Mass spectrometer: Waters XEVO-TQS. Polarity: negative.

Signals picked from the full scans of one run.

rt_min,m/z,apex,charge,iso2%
4.70,135.783,1.8e6,-,-
4.70,211.201,1.8e6,-,-
4.70,449.597,1.8e6,-,-
4.74,265.041,1.8e6,-,-
4.79,115.232,2.8e6,-,-
4.79,283.990,2.0e6,-,-
4.83,141.289,3.1e6,-,-
4.83,137.000,2.3e6,-,-
4.83,498.695,2.2e6,-,-
4.88,197.116,1.9e6,-,-
4.88,201.214,1.7e6,-,-
4.92,341.221,2.5e6,-,-
4.92,267.154,1.8e6,-,-
4.96,59.402,2.6e6,-,-
5.01,266.897,1.8e6,-,-
5.09,266.961,1.9e6,-,-
5.09,88.918,1.8e6,-,-
5.09,195.132,1.8e6,-,-
5.09,173.236,1.7e6,-,-
5.14,164.529,4.2e6,-,-
5.14,137.192,2.7e6,-,-
5.14,200.958,2.2e6,-,-
5.14,136.680,2.0e6,-,-
5.14,340.581,1.9e6,-,-
5.14,269.138,1.8e6,-,-
5.14,200.829,1.8e6,-,-
5.27,118.817,1.8e6,-,-
5.27,156.911,1.7e6,-,-
5.36,164.786,5.3e6,-,-
5.40,116.961,2.0e6,-,-
5.40,255.758,1.8e6,-,-
5.40,216.514,1.8e6,-,-
5.45,201.086,1.8e6,-,-
5.53,477.955,2.4e6,-,-
5.53,155.054,2.2e6,-,-
5.62,157.039,1.8e6,-,-
5.62,196.988,1.8e6,-,-
5.62,118.625,1.7e6,-,-
5.67,478.339,1.7e6,-,-
5.71,478.531,2.9e6,-,-
5.71,120.674,2.3e6,-,-
5.71,478.659,2.3e6,-,-
5.71,147.051,2.0e6,-,-
5.71,88.918,2.0e6,-,-
5.75,116.833,1.9e6,-,-
5.75,136.744,1.9e6,-,-
5.75,114.656,1.8e6,-,-
5.80,256.334,1.7e6,-,-
5.80,137.192,1.7e6,-,-
5.84,146.859,2.6e6,-,-
5.84,197.052,2.1e6,-,-
5.84,146.987,1.7e6,-,-
5.89,201.022,2.0e6,-,-
5.89,264.593,1.7e6,-,-
5.93,147.179,2.3e6,-,-
5.97,256.014,2.2e6,-,-
5.97,168.819,2.1e6,-,-
6.02,265.169,2.4e6,-,-
6.06,146.667,2.3e6,-,-
6.10,120.866,3.2e6,-,-
6.10,179.831,2.2e6,-,-
6.10,264.849,1.9e6,-,-
6.15,136.808,2.0e6,-,-
6.19,180.151,2.8e6,-,-
6.24,95.000,5.0e6,-,-
6.28,498.567,3.2e6,-,-
6.28,169.139,2.2e6,-,-
6.32,146.603,2.2e6,-,-
6.32,264.657,2.0e6,-,-
6.37,118.625,1.8e6,-,-
6.41,172.788,4.0e6,-,-
6.41,450.622,2.7e6,-,-
6.41,146.795,2.2e6,-,-
6.46,196.988,2.3e6,-,-
6.46,200.829,1.9e6,-,-
6.46,255.758,1.8e6,-,-
6.50,94.616,3.1e6,-,-
6.54,172.724,5.0e6,-,-
6.54,201.086,2.0e6,-,-
6.68,255.438,3.6e6,-,-
6.68,140.777,3.5e6,-,-
6.72,255.694,1.7e6,-,-
6.76,141.097,3.5e6,-,-
6.76,200.894,1.7e6,-,-
6.81,233.096,1.8e6,-,-
6.94,154.798,2.1e6,-,-
6.94,62.347,1.8e6,-,-
6.94,168.819,1.7e6,-,-
6.98,120.802,2.1e6,-,-
6.98,216.578,2.0e6,-,-
7.03,216.899,2.9e6,-,-
7.03,154.926,1.8e6,-,-
7.07,269.074,2.0e6,-,-
7.12,233.160,2.1e6,-,-
7.16,165.106,4.4e6,-,-
7.16,240.842,3.1e6,-,-
7.16,140.521,2.4e6,-,-
7.25,96.729,3.4e6,-,-
7.25,217.219,3.2e6,-,-
7.25,164.465,2.6e6,-,-
